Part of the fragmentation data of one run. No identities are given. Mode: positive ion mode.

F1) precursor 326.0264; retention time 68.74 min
MAJOR, > 20 %:
265.871,266.945,308.183,309.180
MINOR, ≤ 20 %:
181.029,239.125,263.177,270.289,280.110,284.216,289.324,290.232,291.223,307.366

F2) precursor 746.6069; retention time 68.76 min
MAJOR, > 20 %:
183.977,605.633
MINOR, ≤ 20 %:
490.469,517.482,518.598,546.656,685.726,686.715,687.712,703.527,710.741,727.866,728.823,729.604

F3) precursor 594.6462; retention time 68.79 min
MAJOR, > 20 %:
282.304,300.353,576.712,577.702
MINOR, ≤ 20 %:
239.275,295.365,310.388,492.696,534.584,535.575,552.672,558.674,559.623

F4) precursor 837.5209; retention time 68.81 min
MAJOR, > 20 %:
654.616,778.608
MINOR, ≤ 20 %:
95.085,97.101,109.101,111.117,123.117,146.982,184.073,340.005,614.622,632.634

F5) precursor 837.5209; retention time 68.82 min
MAJOR, > 20 %:
463.523,778.744
MINOR, ≤ 20 %:
340.025,445.540,654.760,777.752,820.594

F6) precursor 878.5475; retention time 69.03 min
MAJOR, > 20 %:
640.542,737.770,818.720,819.759,835.744,860.018,860.797
MINOR, ≤ 20 %:
694.400,796.752,809.969,837.845,838.798,861.703,872.664

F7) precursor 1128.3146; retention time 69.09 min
MAJOR, > 20 %:
149.045,221.084,225.043,239.095,281.051,285.010,299.062,341.018,344.977,355.070,359.029,400.985,415.037
MINOR, ≤ 20 %:
266.999

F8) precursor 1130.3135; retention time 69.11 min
MAJOR, > 20 %:
149.045,221.084,225.043,239.095,281.051,285.010,299.062,341.018,342.018,355.070,356.070,357.067,359.028,360.029

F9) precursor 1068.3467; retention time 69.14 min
MAJOR, > 20 %:
149.045,207.032,221.084,225.043,239.095,281.051,299.062
MINOR, ≤ 20 %:
147.065,167.055,209.012,419.475,457.520,459.149,893.710

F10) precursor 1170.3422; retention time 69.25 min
MAJOR, > 20 %:
532.533,544.463,574.841,816.046,836.029,845.942,884.535,896.770,912.063,1110.257,1112.523,1134.167,1152.277,1153.231

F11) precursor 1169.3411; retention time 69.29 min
MAJOR, > 20 %:
1053.335,1082.465,1110.461,1111.910,1133.062,1151.272,1152.207
MINOR, ≤ 20 %:
559.454,580.677,668.699,723.683,929.947,1026.228,1123.452

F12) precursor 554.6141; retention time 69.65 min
MAJOR, > 20 %:
296.332,297.335,535.602,554.615
MINOR, ≤ 20 %:
283.320,298.338,300.327,301.330,536.606,552.612

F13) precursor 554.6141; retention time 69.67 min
MAJOR, > 20 %:
296.931,297.968,536.419
MINOR, ≤ 20 %:
296.217,300.983,302.088,535.694

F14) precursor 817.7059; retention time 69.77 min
MAJOR, > 20 %:
184.021,185.017,799.906
MINOR, ≤ 20 %:
186.024,758.789,799.263

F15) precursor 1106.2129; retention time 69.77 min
MAJOR, > 20 %:
552.609,553.612,554.615
MINOR, ≤ 20 %:
296.332,297.335,534.599,535.602,555.616

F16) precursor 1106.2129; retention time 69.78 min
MAJOR, > 20 %:
552.979,553.652,554.435
MINOR, ≤ 20 %:
534.826,535.848

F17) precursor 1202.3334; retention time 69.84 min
MAJOR, > 20 %:
341.123,355.110,429.320,430.245,503.216,650.894,651.855,1186.346
MINOR, ≤ 20 %:
281.025,325.120,356.152,359.058,504.212,1185.434

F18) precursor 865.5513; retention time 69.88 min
MAJOR, > 20 %:
473.579,491.595,805.771,806.775
MINOR, ≤ 20 %:
305.345,340.020,490.744,681.791,682.783,804.915,807.676,846.777,847.994,848.665

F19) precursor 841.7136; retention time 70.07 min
MAJOR, > 20 %:
184.007,823.823
MINOR, ≤ 20 %:
587.673,656.686,756.749,764.683,781.699,782.753,783.783,805.940

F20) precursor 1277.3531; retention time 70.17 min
MAJOR, > 20 %:
281.046,341.005,355.095,356.105,357.108,429.094,430.205,431.195,503.184,504.148,505.185
MINOR, ≤ 20 %:
267.006,325.061,1261.420

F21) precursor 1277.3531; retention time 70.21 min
MAJOR, > 20 %:
280.998,340.999,355.061,356.022,429.085,430.114,503.138,504.192,1260.347
MINOR, ≤ 20 %:
282.058,325.041,342.023,415.128,1259.025

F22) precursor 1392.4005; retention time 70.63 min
MAJOR, > 20 %:
722.958,785.025,1009.139,1029.239,1077.224,1280.346,1291.450,1309.299,1327.490,1331.147,1333.537,1374.382,1375.341,1376.317

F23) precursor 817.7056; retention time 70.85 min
MAJOR, > 20 %:
184.014,184.996,799.834
MINOR, ≤ 20 %:
186.015,757.856,799.207

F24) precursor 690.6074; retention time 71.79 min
MAJOR, > 20 %:
312.326,340.357
MINOR, ≤ 20 %:
91.033,109.101,121.976,184.073,354.375,368.390,433.046,521.541,601.832,690.612

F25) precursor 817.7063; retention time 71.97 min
MAJOR, > 20 %:
184.031,185.008,799.808
MINOR, ≤ 20 %:
185.985,561.713,563.708,580.938,581.847,589.790,758.622

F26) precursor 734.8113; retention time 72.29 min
MAJOR, > 20 %:
717.742
MINOR, ≤ 20 %:
139.151,141.127,153.111,155.150,169.202,183.107,184.048,195.095,197.185,366.108,370.423,536.809,716.141

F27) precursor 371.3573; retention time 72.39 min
MAJOR, > 20 %:
371.358
MINOR, ≤ 20 %:
109.102,147.117,149.130,162.137,195.036,216.183,244.214,245.215,258.227,260.245,274.260,288.993,352.396

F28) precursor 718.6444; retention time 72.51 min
MAJOR, > 20 %:
184.073,340.357
MINOR, ≤ 20 %:
95.085,97.101,109.101,123.117,124.999,228.084,386.837,460.673,514.424,571.457,577.519,644.763

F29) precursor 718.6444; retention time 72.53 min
MAJOR, > 20 %:
369.413,370.407,371.414,577.648,701.739
MINOR, ≤ 20 %:
184.041,243.225,351.368,540.323,658.129,660.683,683.901,699.926,700.810

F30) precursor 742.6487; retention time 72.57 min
MAJOR, > 20 %:
158.813,184.073,239.291,252.241,259.711,430.708,688.642

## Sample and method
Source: Homo sapiens
Instrument: LTQ Orbitrap Velos
Method: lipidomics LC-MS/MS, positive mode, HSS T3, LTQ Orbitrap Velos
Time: 36 h
Material: primary lung fibroblasts
Treatment: icMERS-CoV infection
Title: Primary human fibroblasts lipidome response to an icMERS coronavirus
